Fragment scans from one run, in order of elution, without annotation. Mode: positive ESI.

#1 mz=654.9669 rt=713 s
strong (>30%): 226.952 349.181 380.748 389.250 395.253 409.270 425.264 431.281 438.293 447.288 453.297 460.302 467.320 467.808 482.314 496.332 496.836 505.329 525.353 525.854 534.335 554.374

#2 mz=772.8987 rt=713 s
strong (>30%): 117.095 453.297 467.310 482.315 679.459 725.498 725.834 726.168
medium (5-30%): 157.124 175.136 233.178 389.252 409.270 419.262 424.276 438.289 496.331 511.338 540.354 563.376 737.506 767.511

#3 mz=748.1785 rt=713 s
strong (>30%): 725.498 725.833 726.168 726.504
medium (5-30%): 726.835 727.169 744.501 744.844 745.176 745.514
weak (<5%): 745.853

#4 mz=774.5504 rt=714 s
strong (>30%): 409.268 424.273 438.287 447.295 453.294 467.311 482.313 496.327 511.335 540.356 569.377 725.499 725.832 726.170 726.504 737.502
medium (5-30%): 99.085 117.096 505.336 525.351 679.457 709.472

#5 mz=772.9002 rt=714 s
strong (>30%): 424.273 438.288 453.293 467.311 679.459 725.498 725.836 726.173
medium (5-30%): 115.080 117.095 175.137 380.248 395.252 419.262 482.316 511.336 525.349 540.354 569.377 709.467 726.498 767.509

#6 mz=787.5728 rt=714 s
strong (>30%): 117.095 157.125 175.134 186.128 388.246 409.268 417.264 438.290 438.787 446.287 447.292 467.313 475.310 475.808 496.331 533.346 563.375 621.417 679.456 725.508 737.504 740.520

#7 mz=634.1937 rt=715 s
strong (>30%): 90.982 158.967 226.954 631.401
medium (5-30%): 117.094 157.125 294.941 388.245 391.237 402.251 403.245 409.267 438.291 482.820 496.334 511.337 533.347 554.372 562.363 630.670 631.175 632.413

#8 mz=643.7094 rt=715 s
strong (>30%): 373.237 380.247 409.266 438.290 446.287 447.291 460.807 467.311 467.812 489.319 490.317 496.332 525.853 533.348 537.323 548.355 554.863 570.368 577.389 640.410 640.912 641.420

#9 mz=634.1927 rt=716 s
strong (>30%): 226.955 631.398
medium (5-30%): 90.981 158.969 175.136 255.161 373.245 374.230 431.280 432.266 438.289 445.295 453.297 460.302 461.296 489.325 496.335 496.834 511.340 519.344 525.354 632.401

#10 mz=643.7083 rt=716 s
strong (>30%): 89.065 388.245 402.259 409.266 431.280 438.292 453.290 483.311 490.310 496.334 496.836 505.328 512.830 554.371 554.882 570.874 583.394 612.913 640.410 640.911 641.413 641.932

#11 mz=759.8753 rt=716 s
strong (>30%): 117.096 175.136 186.129 373.241 402.263 409.262 431.278 433.282 438.289 447.295 460.303 467.311 489.320 496.331 505.331 518.342 554.378 621.416 723.482 740.169 740.507 740.851

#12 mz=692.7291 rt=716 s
strong (>30%): 117.096 133.090 177.120 388.239 438.287 439.277 446.285 453.293 461.292 475.303 496.335 512.328 534.343 554.375 562.374 563.367 570.368 577.378 584.878 613.408 689.214 689.452

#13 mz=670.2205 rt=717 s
strong (>30%): 666.947 667.196 667.448 667.698
medium (5-30%): 158.969 226.955 359.225 446.289 655.936 656.186 656.439 666.451 666.705 667.778 667.948 668.201 668.450
weak (<5%): 133.089 157.129 389.254 525.353 620.403

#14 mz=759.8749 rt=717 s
strong (>30%): 117.095 157.127 175.136 186.128 375.238 389.255 402.261 409.272 431.283 433.276 438.292 447.293 460.304 467.309 489.324 496.328 505.334 554.379 621.420 679.458 740.176 740.510

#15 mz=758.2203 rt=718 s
strong (>30%): 117.095 157.125 175.136 373.242 402.263 409.268 431.282 433.275 438.291 447.293 460.304 467.313 489.327 491.319 496.332 505.340 621.419 679.460 737.503 740.506 755.178 755.524

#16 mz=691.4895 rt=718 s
strong (>30%): 117.094 175.136 186.128 226.955 349.183 366.233 389.253 424.277 447.290 467.311 490.313 497.320 526.349 563.367 584.384 613.402 670.947 688.957 689.207 689.452
medium (5-30%): 157.126 504.322

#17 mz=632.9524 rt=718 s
strong (>30%): 158.968 226.954 496.329 631.400
medium (5-30%): 157.128 366.740 380.251 395.254 403.252 410.269 431.278 432.270 438.294 438.795 447.294 467.309 490.813 525.352 554.372 583.385 612.401 630.681

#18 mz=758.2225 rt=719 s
strong (>30%): 117.096 157.126 175.137 389.253 402.261 431.281 433.278 438.290 447.296 460.302 467.312 489.323 496.332 505.333 525.354 547.367 563.374 607.405 621.422 679.462 723.490 737.498

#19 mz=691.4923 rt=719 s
strong (>30%): 89.065 117.096 175.137 226.953 366.235 381.242 409.272 424.273 438.289 453.299 482.312 487.328 497.322 525.351 526.350 540.354 555.365 563.375 664.444 670.950 689.453 689.709

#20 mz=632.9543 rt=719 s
strong (>30%): 158.968 226.954 496.334 518.346 631.400
medium (5-30%): 380.243 409.269 417.268 438.291 438.796 460.305 461.293 467.318 467.814 468.308 489.316 490.325 519.831 525.353 554.374 606.400 623.406

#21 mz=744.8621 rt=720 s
strong (>30%): 725.497 725.833 726.167 726.499
medium (5-30%): 117.096 175.137 186.127 380.249 389.252 409.270 438.293 447.294 467.310 467.815 496.332 505.336 525.355 563.375 621.418 679.462 737.502 741.179

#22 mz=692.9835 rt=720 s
strong (>30%): 117.095 157.125 175.136 226.954 409.267 431.283 438.284 447.290 475.309 496.331 496.837 497.323 504.330 511.338 525.353 526.344 563.368 584.393 598.398 627.422 679.455 691.471

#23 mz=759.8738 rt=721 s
strong (>30%): 117.095 373.240 380.250 389.253 402.264 409.270 431.278 433.278 438.289 447.292 460.304 467.311 467.814 489.322 496.331 518.344 525.353 547.364 576.388 679.462 723.485 737.502

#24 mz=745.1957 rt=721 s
strong (>30%): 409.267 438.289 447.292 467.311 496.334 525.353 621.415 725.500 725.834 726.169 726.503 737.501
medium (5-30%): 117.095 380.248 389.251 438.791 467.809 496.831 505.332 554.371 563.376 679.458

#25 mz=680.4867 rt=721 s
strong (>30%): 117.096 175.136 388.246 410.257 425.263 431.280 446.285 497.321 512.324 533.346 562.371 591.388 667.438 676.962 677.214 677.408 677.454 677.710 677.947 678.202 678.411 678.448

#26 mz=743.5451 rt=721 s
strong (>30%): 409.266 438.289 447.297 467.310 496.329 679.462 725.497 725.829 726.166 737.504 740.177 740.245 740.504 740.844
medium (5-30%): 117.095 175.136 389.251 505.335 525.353 563.374 621.418 741.180

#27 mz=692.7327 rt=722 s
strong (>30%): 87.050 117.095 175.138 226.952 395.257 409.267 410.259 438.290 439.284 447.289 467.311 476.299 477.309 496.335 496.832 505.331 512.332 525.854 563.368 569.382 583.388 621.411

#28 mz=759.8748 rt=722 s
strong (>30%): 117.096 175.136 380.250 402.262 409.270 431.281 433.278 438.289 447.297 460.303 467.311 489.323 496.330 505.334 518.342 525.352 547.365 607.401 621.418 679.461 723.488 737.507

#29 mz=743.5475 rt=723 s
strong (>30%): 117.095 186.129 380.247 389.255 409.269 438.290 447.295 467.310 496.330 505.336 525.352 525.855 554.378 563.377 621.423 679.462 725.498 725.834 737.501 740.173 740.505 740.846

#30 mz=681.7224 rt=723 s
strong (>30%): 117.096 151.091 175.136 395.252 424.273 439.275 453.296 468.301 475.305 482.320 490.321 504.324 519.337 526.342 533.348 540.357 548.362 554.376 562.367 591.390 678.453 679.459

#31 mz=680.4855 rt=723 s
strong (>30%): 99.085 117.095 133.089 175.136 424.271 439.280 446.287 468.301 497.324 504.332 511.330 519.339 548.355 676.968 677.211 677.412 677.456 677.717 677.962 678.203 678.419
medium (5-30%): 453.295

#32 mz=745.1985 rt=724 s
strong (>30%): 117.096 175.137 380.248 389.253 409.270 438.291 438.792 447.295 467.312 467.815 496.332 496.833 505.335 525.353 554.375 563.379 583.395 621.421 679.460 725.498 725.836 737.503

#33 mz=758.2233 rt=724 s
strong (>30%): 99.085 117.096 157.127 175.137 402.265 409.268 431.284 433.279 438.290 460.305 467.313 489.322 496.333 505.339 518.345 525.355 547.363 621.423 665.447 679.464 723.489 737.502

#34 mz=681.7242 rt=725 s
strong (>30%): 99.085 117.094 133.091 175.137 313.201 395.251 403.253 417.264 425.267 431.277 446.287 475.313 489.319 504.332 511.332 512.335 526.354 533.355 540.367 555.369 678.424 679.439

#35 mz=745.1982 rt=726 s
strong (>30%): 117.096 175.137 186.128 380.250 389.254 409.270 438.292 438.793 447.294 467.312 467.814 496.334 496.835 505.338 525.353 525.852 554.376 563.379 583.394 621.419 679.462 737.504

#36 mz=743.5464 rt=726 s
strong (>30%): 117.096 175.137 186.129 380.251 389.253 409.271 438.290 438.794 447.294 467.312 467.812 496.332 496.836 505.337 525.354 554.374 563.379 621.420 679.460 737.507 738.508 740.503

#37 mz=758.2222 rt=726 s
strong (>30%): 117.095 175.136 233.178 380.250 402.261 409.272 431.283 433.280 438.293 447.294 460.304 467.314 467.814 489.326 496.333 518.345 563.378 621.420 665.445 679.463 723.487 737.503

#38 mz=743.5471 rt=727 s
strong (>30%): 117.096 175.137 186.128 380.249 389.253 409.269 438.290 438.791 447.293 467.312 467.812 496.332 496.833 505.335 525.352 554.373 563.378 583.394 621.419 679.461 737.503 740.498

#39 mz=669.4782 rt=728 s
strong (>30%): 665.953 666.209 666.457 666.707 666.955 667.205
medium (5-30%): 117.096 175.136 226.953 410.255 424.273 431.275 446.288 461.296 475.308 504.327 518.345 519.328 533.352 555.362 591.391 667.445

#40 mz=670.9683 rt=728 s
strong (>30%): 117.096 133.089 175.136 395.256 409.275 417.271 419.261 424.274 439.283 446.289 453.296 460.301 468.298 475.301 497.328 511.338 526.343 533.350 540.356 548.357 562.374 669.430

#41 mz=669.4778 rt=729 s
strong (>30%): 665.959 666.207 666.460 666.705
medium (5-30%): 117.095 157.126 175.137 226.956 424.272 432.273 438.293 447.286 453.295 482.316 504.326 562.370 584.387 591.384 612.416 623.402 666.954 667.453

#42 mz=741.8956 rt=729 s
strong (>30%): 117.096 175.137 380.248 389.253 409.269 409.769 438.290 438.792 447.294 467.311 467.811 496.332 496.834 505.337 525.354 554.372 563.379 583.394 621.419 679.461 737.503 738.507

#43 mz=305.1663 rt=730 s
strong (>30%): 91.059 212.242 303.144
medium (5-30%): 92.063

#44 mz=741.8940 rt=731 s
strong (>30%): 117.095 175.136 186.128 380.247 389.251 409.270 438.290 438.790 447.294 467.311 467.812 496.332 496.835 505.336 525.351 525.856 554.373 563.378 621.419 679.460 737.504 740.245

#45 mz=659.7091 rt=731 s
strong (>30%): 117.095 175.136 388.244 409.271 410.257 417.270 424.278 439.287 446.289 467.307 475.299 489.324 496.329 497.320 511.343 525.354 525.857 526.342 554.374 555.361 656.187 656.442

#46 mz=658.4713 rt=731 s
strong (>30%): 117.097 175.138 409.272 424.774 438.296 446.286 453.294 475.306 482.319 504.326 505.329 511.344 518.344 540.362 555.370 569.381 591.388 655.939 656.180 656.441 656.699 656.953

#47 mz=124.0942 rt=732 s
strong (>30%): 83.066 122.101 124.092
medium (5-30%): 107.069 121.093
weak (<5%): 95.065 105.048

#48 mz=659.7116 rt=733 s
strong (>30%): 117.095 157.110 157.127 175.137 233.179 252.878 320.868 388.248 410.266 424.277 438.295 438.791 447.292 453.304 468.305 475.310 489.323 496.328 497.328 540.358 641.440 656.448

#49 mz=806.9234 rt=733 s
strong (>30%): 99.085 117.095 157.125 175.138 417.265 438.289 446.285 453.296 467.313 475.308 496.333 504.331 505.332 521.332 533.348 562.375 563.380 737.503 759.525 759.853 760.191 795.543

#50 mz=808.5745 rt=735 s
strong (>30%): 115.081 117.096 157.126 175.137 186.128 233.176 380.251 438.293 446.288 447.294 475.305 496.330 504.330 533.353 562.373 591.395 620.422 621.418 679.453 695.450 737.510 759.854

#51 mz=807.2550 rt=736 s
strong (>30%): 99.087 117.095 157.105 157.127 158.968 175.138 186.128 215.148 233.178 388.247 389.249 438.289 447.297 463.290 475.805 504.333 504.833 505.332 535.351 563.380 695.459 753.490

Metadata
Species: Mus musculus
Acquired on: impact
Preparation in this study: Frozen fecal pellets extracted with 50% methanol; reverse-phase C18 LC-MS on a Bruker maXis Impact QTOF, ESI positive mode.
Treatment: uninfected control
Infection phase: post
Material: feces
Latitude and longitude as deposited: 32.84 N, 117.26 W
Method: LC-MS C18 positive ESI, maXis Impact
Extract: 50% methanol
Health: healthy
Time: day 24 post-infection
